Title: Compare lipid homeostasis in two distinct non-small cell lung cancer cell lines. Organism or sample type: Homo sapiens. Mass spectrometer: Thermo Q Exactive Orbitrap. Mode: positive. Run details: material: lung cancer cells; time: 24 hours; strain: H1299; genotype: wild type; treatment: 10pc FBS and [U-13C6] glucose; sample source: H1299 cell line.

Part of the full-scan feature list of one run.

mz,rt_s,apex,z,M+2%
837.5480,731,1.5e6,1,50
862.5396,731,1.2e6,1,-
847.5815,731,1.2e6,-,-
872.5732,731,9.9e5,1,101
864.6085,731,6.3e5,-,-
868.5603,731,5.5e5,1,-
875.6448,731,4.9e5,1,97
739.5462,731,3.5e5,-,-
726.5034,731,3.4e5,-,-
880.6612,731,3.3e5,-,-
766.5771,731,3.2e5,-,-
876.5862,732,8.1e5,1,-
845.5746,732,7.7e5,-,-
871.5698,732,7.1e5,-,-
844.5714,732,6.6e5,-,-
642.5440,732,6.3e5,-,-
859.5302,732,5.5e5,1,37
883.6721,732,3.2e5,-,-
658.5242,732,3.7e5,1,-
644.5505,732,3.1e5,1,-
924.2693,733,2.5e6,1,67
864.5456,733,3.8e5,1,-
912.6265,733,3.6e5,1,-
788.5877,733,4.9e5,1,-
789.4698,733,4.4e5,2,-
815.5534,734,5.6e5,1,-
674.2911,734,6.9e5,1,-
960.5318,734,5.4e5,2,-
736.4906,734,3.9e5,1,-
663.2543,735,7.3e5,1,21
671.2811,735,5.7e5,-,-
794.5405,735,3.4e5,1,89
770.5540,735,3.2e6,-,-
771.5574,735,3.2e6,-,-
657.2343,735,1.8e6,1,9
779.5841,735,1.7e6,1,59
784.5091,735,1.4e6,1,-
790.2471,735,9.2e5,1,45
1263.8299,735,6.0e5,1,33
786.6077,735,5.7e5,-,-
787.6110,735,5.6e5,1,70
672.2847,735,5.3e5,1,-
680.3114,735,5.3e5,1,65
627.3613,735,4.3e5,-,-
669.2744,735,4.0e5,1,-
768.5472,736,2.6e6,1,-
695.5786,736,2.3e6,1,-
703.6053,736,1.5e6,1,29
693.5725,736,1.1e6,1,-
783.5974,736,6.5e5,1,96
787.5172,736,4.2e5,1,-
666.2646,736,3.8e5,-,-
623.5350,737,4.1e5,-,-
755.5538,737,6.0e5,1,-
738.6462,737,4.4e5,-,-
777.5357,737,3.6e5,-,-
779.6027,737,3.3e5,-,-
667.5612,738,3.0e6,1,11
888.5547,738,1.7e6,1,34
594.4850,738,1.6e6,1,-
893.6339,738,8.8e5,1,-
772.5786,738,6.6e5,1,34
782.6124,738,6.3e5,1,92
780.6055,738,5.4e5,1,-
765.5860,738,5.1e5,1,96
898.5884,738,3.8e5,1,-
786.6258,738,3.6e5,1,68
615.5742,738,3.0e6,-,-
605.5408,738,2.6e6,-,-
612.5641,738,2.3e6,-,-
622.5976,738,2.2e6,1,-
613.5675,738,2.2e6,-,-
863.5638,738,1.7e6,1,39
715.5814,738,1.5e6,1,-
513.5365,738,1.3e6,1,-
624.6042,738,1.2e6,1,-
692.5932,738,1.2e6,-,-
874.6009,738,1.1e6,1,-
852.5531,738,1.1e6,1,19
880.6206,738,9.8e5,1,71
895.6406,738,9.8e5,-,-
872.5939,738,8.6e5,-,-
626.6109,738,8.2e5,-,-
628.6176,738,7.9e5,-,-
531.5470,738,7.6e5,1,-
630.6247,738,7.3e5,1,85
891.6270,738,7.1e5,1,-
627.6143,738,6.7e5,-,-
855.5631,738,6.3e5,1,-
629.6210,738,5.9e5,-,-
885.5463,738,5.5e5,1,-
884.6338,738,3.4e5,1,75
876.6073,739,1.4e6,1,95
886.6102,739,9.1e5,1,33
936.6261,739,8.3e5,1,-
873.5973,739,7.8e5,-,-
889.6204,739,5.7e5,-,-
899.6539,739,4.8e5,-,-
900.5949,739,4.5e5,1,-
619.5593,739,3.9e5,-,-
